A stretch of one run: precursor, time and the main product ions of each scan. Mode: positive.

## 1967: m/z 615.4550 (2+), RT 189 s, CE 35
S [> 50 %] | 617.4699
M [15–50 %] | 133.0857 173.4587 177.1120
W [≤ 15 %] | 117.0908 134.0891 135.0903 173.4680 178.1156 197.0853 199.1259 221.1379 359.0604 366.3165 473.2862 572.9507 599.4615 608.4470 617.4128 789.4418 995.7583 1039.7953

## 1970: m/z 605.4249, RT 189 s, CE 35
S [> 50 %] | 605.4237
W [≤ 15 %] | 100.0981 133.1129 279.9175 501.2206

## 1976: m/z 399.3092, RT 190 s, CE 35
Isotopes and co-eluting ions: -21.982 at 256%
S [> 50 %] | 399.3087
W [≤ 15 %] | 80.9668 94.9913 108.0425 111.0439 181.0403 187.2030 296.2942

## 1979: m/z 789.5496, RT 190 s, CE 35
S [> 50 %] | 89.0595 139.9903 148.0677 166.1150 191.8963 220.0550 291.1991 429.1715 585.3549 682.6256 772.5870
M [15–50 %] | 90.8815

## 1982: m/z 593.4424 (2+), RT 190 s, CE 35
S [> 50 %] | 133.0858 173.4598 177.1120
M [15–50 %] | 221.1384
W [≤ 15 %] | 117.0909 178.1153 199.1254 243.1517 265.1643 283.1746 341.3423 385.3702 398.5551 458.7916 459.2856 479.2924 635.3839 679.4147 723.4390 741.4692 953.8671 992.7422

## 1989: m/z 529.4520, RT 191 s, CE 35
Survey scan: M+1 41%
S [> 50 %] | 529.4516
W [≤ 15 %] | 89.0595 105.0697 425.3898

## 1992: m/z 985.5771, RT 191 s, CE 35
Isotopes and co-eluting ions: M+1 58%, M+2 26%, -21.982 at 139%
S [> 50 %] | 985.5771
M [15–50 %] | 914.5394
W [≤ 15 %] | 388.1028 473.3152 491.3249 608.3829 654.3879 755.4506 783.4457 801.4556 868.5339 914.6418

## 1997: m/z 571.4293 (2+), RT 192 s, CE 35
S [> 50 %] | 133.0857 177.1120
M [15–50 %] | 134.0891 173.4574 173.4667 199.1252 221.1383 429.2650 573.4782 573.5361
W [≤ 15 %] | 117.0909 177.6138 178.1156 221.6399 243.6539 283.1741 309.1906 341.3416 373.2350 555.4407 563.9169 906.6979

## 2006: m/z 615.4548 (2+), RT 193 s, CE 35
S [> 50 %] | 133.0858 173.4597
M [15–50 %] | 177.1118 270.9298
W [≤ 15 %] | 133.0809 138.3080 147.9442 165.9027 202.6919 221.1377 224.6123 230.0071 317.2624 402.1383 568.4644 588.4750 934.5079

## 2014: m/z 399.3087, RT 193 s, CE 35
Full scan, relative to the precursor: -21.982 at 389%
S [> 50 %] | 399.3086
M [15–50 %] | 144.0806
W [≤ 15 %] | 101.0596 296.2948

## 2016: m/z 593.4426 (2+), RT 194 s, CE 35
S [> 50 %] | 133.0858 173.4606 177.1121
M [15–50 %] | 221.1387
W [≤ 15 %] | 117.0908 132.4044 134.0897 173.2161 177.1042 192.2337 198.0575 220.5185 325.1208 335.1640 343.6029 364.3428 372.2180 396.7398 454.3072 613.3627 692.9017

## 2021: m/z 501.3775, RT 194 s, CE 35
S [> 50 %] | 473.3520
M [15–50 %] | 158.0597 247.0860 380.2939 408.2896 501.3780
W [≤ 15 %] | 70.9902 105.0698 228.0998 249.1017 370.3118 415.3822

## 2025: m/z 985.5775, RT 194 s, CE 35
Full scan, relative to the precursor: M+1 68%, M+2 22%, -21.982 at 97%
S [> 50 %] | 985.5770
W [≤ 15 %] | 204.0625 473.3139 491.3248 535.2524 608.3823 636.3761 653.4033 654.3878 755.4502 783.4438 801.4559 868.5336 913.5548 914.5399

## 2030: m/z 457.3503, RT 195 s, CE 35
S [> 50 %] | 457.3504
M [15–50 %] | 70.0650 401.2246
W [≤ 15 %] | 104.0761 105.9529 110.1322 289.0986 345.1618

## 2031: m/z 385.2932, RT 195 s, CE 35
S [> 50 %] | 385.2934
M [15–50 %] | 324.3270
W [≤ 15 %] | 105.0699 130.0649 175.0050 251.9869

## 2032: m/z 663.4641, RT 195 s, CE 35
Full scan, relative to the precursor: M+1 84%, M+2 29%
S [> 50 %] | 663.4670
M [15–50 %] | 495.2678
W [≤ 15 %] | 79.1083 86.0962 107.8525 200.9910 217.1550 228.1815 262.2288 322.2531 327.0783 383.1416 419.0405 419.3644 439.2047 447.3607 456.6564 527.3595 551.3306 560.6757 564.4411 607.3932

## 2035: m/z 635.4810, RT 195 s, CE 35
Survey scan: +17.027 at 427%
S [> 50 %] | 635.4844
M [15–50 %] | 353.2300 617.4671
W [≤ 15 %] | 102.0785 228.8212 259.1690 280.9492 290.2102 526.6206 566.1761

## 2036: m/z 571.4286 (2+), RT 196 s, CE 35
S [> 50 %] | 133.0857 173.4571 177.1120
M [15–50 %] | 173.4666 199.1255 221.1383 385.3686 554.4335 696.4367
W [≤ 15 %] | 155.0997 176.0076 265.1649 286.5219 341.3410 394.3537 428.7662 464.9867 591.3591 626.4345 635.3849 741.4695 948.7200

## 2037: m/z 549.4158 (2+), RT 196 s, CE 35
S [> 50 %] | 133.0857 173.4606
M [15–50 %] | 177.1120 221.1384
W [≤ 15 %] | 117.0908 124.0806 134.0893 199.1251 199.5860 243.1512 283.1749 309.1911 341.3407 353.2163 353.9515 387.4144 406.2479 406.7518 547.3296 591.3571 635.3831 652.4056

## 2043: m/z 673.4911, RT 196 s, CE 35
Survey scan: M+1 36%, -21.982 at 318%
S [> 50 %] | 89.0597 136.0616 575.4232
M [15–50 %] | 87.0442 127.0312 133.0861 133.1271 227.1280 340.8585 365.0041 383.2087 384.9666 401.2175 462.3389 523.6431 635.9519 639.4462 658.0900 663.1647

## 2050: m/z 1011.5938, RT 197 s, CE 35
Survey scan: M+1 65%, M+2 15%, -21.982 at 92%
S [> 50 %] | 1011.5928
W [≤ 15 %] | 159.0918 411.9582 425.3461 499.3316 517.3410 535.2521 634.3979 662.3907 680.4042 718.0927 781.4658 809.4536 827.4707 894.5501 938.6061 940.5558 966.6065

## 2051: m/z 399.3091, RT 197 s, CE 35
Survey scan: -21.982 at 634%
S [> 50 %] | 399.3085
W [≤ 15 %] | 129.0545 144.0806 243.7569 267.1616 277.7899 338.9409

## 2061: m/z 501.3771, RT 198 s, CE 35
S [> 50 %] | 473.3522
M [15–50 %] | 249.1019
W [≤ 15 %] | 237.1017 247.0861 370.3103 408.2895

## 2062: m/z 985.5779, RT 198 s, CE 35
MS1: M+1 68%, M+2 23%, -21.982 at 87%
S [> 50 %] | 985.5768
W [≤ 15 %] | 118.1243 217.1145 309.1498 491.3251 608.3821 648.2596 654.3881 755.4509 801.4568 868.5323 914.5399

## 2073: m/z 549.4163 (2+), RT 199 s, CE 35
S [> 50 %] | 133.0857 177.1120
M [15–50 %] | 173.4573 199.1251 221.1382 406.2495
W [≤ 15 %] | 117.0909 155.0991 173.4666 221.6400 243.1515 265.1644 309.1902 353.2180 406.7503 540.9012 547.3325 591.3572 635.3900 679.4099 740.4604 860.6687

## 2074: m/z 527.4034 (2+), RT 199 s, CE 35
S [> 50 %] | 133.0858
M [15–50 %] | 173.4622 177.1121 221.1386 384.2360
W [≤ 15 %] | 102.0675 117.0909 134.0892 199.1254 221.6398 327.2012 384.7387 503.3067 510.4083 518.8911 547.3328 548.3387 591.3591 635.3856 696.4415 697.4418 755.8302

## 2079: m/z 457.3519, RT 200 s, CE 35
S [> 50 %] | 401.2250 457.3514
M [15–50 %] | 289.0994 345.1620
W [≤ 15 %] | 226.7998 449.3164

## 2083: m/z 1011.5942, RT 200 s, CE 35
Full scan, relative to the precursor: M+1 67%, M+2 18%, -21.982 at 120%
S [> 50 %] | 1011.5931
W [≤ 15 %] | 130.0904 151.0202 160.8047 163.9974 176.1218 240.1531 387.8887 437.6824 466.5563 493.7500 510.9496 517.3391 634.3985 647.0541 656.1436 680.4024 781.4657 827.4698 894.5493 940.5560 962.6344

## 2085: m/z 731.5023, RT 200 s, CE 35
S [> 50 %] | 89.0600 133.0868 184.0742
M [15–50 %] | 282.7388 286.9313

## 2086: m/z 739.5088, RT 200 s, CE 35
S [> 50 %] | 219.0450 227.1777 280.1702 344.3331 400.4335 488.1284 535.3029 584.8744 653.1529 675.4468 703.5768 709.8920
M [15–50 %] | 88.8735 89.0596 95.0596 97.0194 147.9962 151.1049

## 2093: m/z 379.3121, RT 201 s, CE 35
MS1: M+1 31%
S [> 50 %] | 379.3118
W [≤ 15 %] | 182.0839 195.0919

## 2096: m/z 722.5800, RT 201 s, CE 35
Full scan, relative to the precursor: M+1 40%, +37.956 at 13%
S [> 50 %] | 86.0969 231.1720
M [15–50 %] | 419.3674 447.3622 564.4412 578.4572 677.5268
W [≤ 15 %] | 155.1190 185.1662 186.1502 199.1817 213.1612 227.1771 334.2759 344.2577 413.2803 464.3877 465.3721 560.4473 649.5315

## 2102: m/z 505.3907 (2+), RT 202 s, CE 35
S [> 50 %] | 133.0858
M [15–50 %] | 173.4611 177.1121 199.1252 221.1382 362.2229 362.7245
W [≤ 15 %] | 102.0674 117.0909 175.0965 221.6401 283.1739 309.1907 341.3424 415.2555 459.2800 503.3073 547.3318 591.3586 608.3840 635.3837 652.4118

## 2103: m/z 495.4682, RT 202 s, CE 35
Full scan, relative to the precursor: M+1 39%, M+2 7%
S [> 50 %] | 495.4679
W [≤ 15 %] | 105.0697 130.0650 144.0443 156.0807 285.1018 350.2849 378.2802 391.4056 425.3898 467.3427

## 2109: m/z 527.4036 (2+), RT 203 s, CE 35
S [> 50 %] | 133.0858
M [15–50 %] | 173.4566 173.4661 177.1121 221.1383 384.2369
W [≤ 15 %] | 117.0910 199.1256 229.6516 265.1642 309.1909 327.2022 341.3422 503.3073 510.4103 591.3594 635.3838 652.4133 679.4131 696.4369 860.6611 923.1043

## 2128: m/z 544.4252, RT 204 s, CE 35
S [> 50 %] | 89.0597 271.1540 310.3578 544.4296
M [15–50 %] | 177.1108 209.0820 535.3239

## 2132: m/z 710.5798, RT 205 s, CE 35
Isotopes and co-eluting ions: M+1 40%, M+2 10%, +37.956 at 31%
S [> 50 %] | 86.0969 245.1879
M [15–50 %] | 393.3517 421.3466 552.4420 637.5319 665.5272
W [≤ 15 %] | 132.1027 199.1819 200.1661 227.1770 264.2704 308.2608 358.2735 438.3734 439.3569 506.4364 534.4313

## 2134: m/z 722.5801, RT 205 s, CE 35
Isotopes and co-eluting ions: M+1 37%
S [> 50 %] | 86.0970 231.1721
M [15–50 %] | 419.3675 447.3624 564.4416 578.4579 649.5317 677.5269
W [≤ 15 %] | 185.1663 213.1612 227.1771 306.2817 334.2751 344.2572 413.2788 464.3885 465.3729 532.4529 546.4301 560.4461

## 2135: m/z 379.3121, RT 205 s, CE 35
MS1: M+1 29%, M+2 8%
S [> 50 %] | 379.3116
W [≤ 15 %] | 89.0917 104.0269 182.0836 195.0917 209.1867 264.0331

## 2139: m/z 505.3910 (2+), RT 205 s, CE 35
S [> 50 %] | 133.0858 177.1120
M [15–50 %] | 173.4615 221.1384 362.2231 503.3072 547.3325
W [≤ 15 %] | 117.0909 131.0702 199.1252 243.1513 265.1646 309.1909 362.7242 385.3686 591.3577 608.3839 635.3839 636.3903 652.4103 679.4089 816.6424

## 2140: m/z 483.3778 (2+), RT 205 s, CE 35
S [> 50 %] | 133.0857 177.1120
M [15–50 %] | 173.4597 199.1250 221.1382 283.1749 284.1788 340.2094 459.2805 466.3823 503.3068 591.3584
W [≤ 15 %] | 102.0674 117.0907 134.0891 155.0991 178.1155 309.1902 340.7110 341.3411 415.2551 547.3327

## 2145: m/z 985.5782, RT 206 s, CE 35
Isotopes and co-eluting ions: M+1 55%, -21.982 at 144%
S [> 50 %] | 802.4579 869.5364 915.5421
M [15–50 %] | 609.3854 654.3903 655.3925 756.4536
W [≤ 15 %] | 108.9982 132.9901 145.0833 149.0426 198.8661 390.1386 407.6592 639.1785 755.4509 801.4533 939.1523

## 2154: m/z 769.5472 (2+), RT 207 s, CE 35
S [> 50 %] | 173.4615
M [15–50 %] | 133.0858 177.1117 221.1384
W [≤ 15 %] | 131.0694 145.2007 155.9942 231.0015 233.0925 248.0670 279.3806 291.3781 376.9730 466.3457 491.2654 688.9926 702.5370 879.5891 1020.4370 1192.6592 1292.4955 1530.4749

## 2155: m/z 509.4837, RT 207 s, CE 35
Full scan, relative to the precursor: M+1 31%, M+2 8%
S [> 50 %] | 509.4830
W [≤ 15 %] | 89.0595 105.0695 106.0854 133.0856 238.1299 308.1424 335.7928 405.4224 439.4050 445.9633

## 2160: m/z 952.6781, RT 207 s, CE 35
S [> 50 %] | 105.9630 105.9663 117.0978 142.9539 161.9580 222.7749 279.0421 365.4388 674.2804 678.9420 845.3647
M [15–50 %] | 111.0966 114.8535

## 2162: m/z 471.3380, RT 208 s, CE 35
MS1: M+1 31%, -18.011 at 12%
S [> 50 %] | 144.0443
M [15–50 %] | 130.0650 326.2844 471.3365
W [≤ 15 %] | 354.2794

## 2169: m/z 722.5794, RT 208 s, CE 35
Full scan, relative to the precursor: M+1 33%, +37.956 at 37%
S [> 50 %] | 86.0969 231.1720 419.3675 677.5264
M [15–50 %] | 344.2567 447.3618 465.3715 564.4406 578.4558 649.5275
W [≤ 15 %] | 203.2489 213.1606 231.8123 234.9178 292.8441 334.1599 344.0011 464.3911

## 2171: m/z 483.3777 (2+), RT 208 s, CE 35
S [> 50 %] | 133.0857
M [15–50 %] | 173.4569 173.4665 177.1120 199.1250 221.1382 283.1749 340.2096 466.3826
W [≤ 15 %] | 117.0909 134.0891 155.0989 195.1225 284.1785 340.7114 415.2532 459.2801 503.3066 547.3333 591.3591 608.3851 772.6176

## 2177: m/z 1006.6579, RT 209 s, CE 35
S [> 50 %] | 112.9543 147.9234 243.8358 332.8940 449.8645 653.2620 961.9335

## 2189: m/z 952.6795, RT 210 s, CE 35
S [> 50 %] | 133.0856 157.7984 211.9561 251.1774 456.2475 554.3616 647.9302 716.5146

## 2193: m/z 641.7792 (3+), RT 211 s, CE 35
S [> 50 %] | 173.4613
M [15–50 %] | 177.1120 241.2162 298.9544 415.2543 497.9911 679.6144 748.5511 1346.7408 1600.6740 1660.2878
W [≤ 15 %] | 163.1684 182.0463 184.3719 186.8486 197.1927 221.1386 243.7654 283.1098 295.1408 535.2485 853.9100

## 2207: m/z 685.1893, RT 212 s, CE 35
S [> 50 %] | 89.0595 133.0856 177.1116
M [15–50 %] | 104.8718 161.0775 163.1702 279.2236 348.7128 350.8929 415.2586

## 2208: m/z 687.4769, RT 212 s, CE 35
S [> 50 %] | 89.0595 124.0311 133.0859 574.4194
M [15–50 %] | 88.1120 99.0503 101.9804 106.1228 120.8711 124.9098 235.1543 250.9428 520.5895 642.4845

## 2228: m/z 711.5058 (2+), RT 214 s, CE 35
S [> 50 %] | 173.4574 713.5186
M [15–50 %] | 173.4669 600.4332 713.5995
W [≤ 15 %] | 133.0860 168.0723 196.9703 275.5203 284.6563 289.4202 352.8061 421.5012 487.3523 534.9669 600.9145 679.3243 713.4498 862.9553

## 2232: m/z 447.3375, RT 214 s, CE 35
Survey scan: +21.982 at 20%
S [> 50 %] | 447.3375
W [≤ 15 %] | 106.0867 146.8926 153.9202 200.9419 211.0941 237.1023 249.1030 261.8757 351.4115 361.0268 379.0023 401.3632 429.3546

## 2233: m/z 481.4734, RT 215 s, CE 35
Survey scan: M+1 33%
S [> 50 %] | 481.4741
W [≤ 15 %] | 70.0651 89.0596 90.9765 93.0206 95.0852 133.0857 138.1276 166.8602 182.8255 198.1679 264.1745 435.6965 463.4669 464.4039

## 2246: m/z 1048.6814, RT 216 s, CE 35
S [> 50 %] | 159.0916 491.3643 499.0786 509.3736 595.7864 695.5895 941.0703 1003.6307
M [15–50 %] | 115.0692 131.9661 201.9273 278.0466

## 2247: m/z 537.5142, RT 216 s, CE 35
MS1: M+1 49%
S [> 50 %] | 537.5142
W [≤ 15 %] | 79.9506 89.0595 105.0697 133.0859 192.0240 194.8106 301.3030 429.9830

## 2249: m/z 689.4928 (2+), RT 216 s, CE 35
S [> 50 %] | 173.4590
M [15–50 %] | 245.1859 419.3645 447.3593 578.4523 1047.0488
W [≤ 15 %] | 164.7671 254.7934 279.8502 299.9438 330.0892 336.3114 399.0319 407.6140 435.7316 562.9874 591.9750 596.1580 663.5424 691.4578 698.5043 797.7409

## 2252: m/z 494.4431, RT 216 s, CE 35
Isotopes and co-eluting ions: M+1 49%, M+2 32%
S [> 50 %] | 71.0855 85.1012 89.0596 227.1549 394.3483 451.4056
M [15–50 %] | 124.0633 177.0516 214.2419 217.0920 230.2586 245.9503 260.7991 283.2629

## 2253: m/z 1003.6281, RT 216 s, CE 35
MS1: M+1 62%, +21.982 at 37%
S [> 50 %] | 159.0917 311.1406 463.3691 481.3792 491.3647 555.7409 654.4285 672.4415 975.6332
M [15–50 %] | 100.9928 102.8579 136.0755 138.9233 169.0759 214.1246 226.1017 229.2305 240.9904 310.9845 434.4012 445.3593 675.1048

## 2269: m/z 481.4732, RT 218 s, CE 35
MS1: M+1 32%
S [> 50 %] | 481.4732
W [≤ 15 %] | 104.8741 109.8661 331.7828 450.1732

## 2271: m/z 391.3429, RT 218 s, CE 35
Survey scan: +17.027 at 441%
S [> 50 %] | 72.9254 131.1522 140.1535 182.0840 223.9068 301.3149
M [15–50 %] | 284.2083

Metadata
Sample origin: Homo sapiens
Mass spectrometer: Obitrap ID-X Tribrid
Study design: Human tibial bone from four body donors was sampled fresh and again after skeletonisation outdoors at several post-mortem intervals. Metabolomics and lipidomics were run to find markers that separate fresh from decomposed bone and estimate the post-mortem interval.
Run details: clinical group: deceased body donor; time: 834 days post-mortem; method: reversed-phase C18, positive ESI, lipidomics; material: tibial bone; decomposition stage: Skeletonised
Dataset: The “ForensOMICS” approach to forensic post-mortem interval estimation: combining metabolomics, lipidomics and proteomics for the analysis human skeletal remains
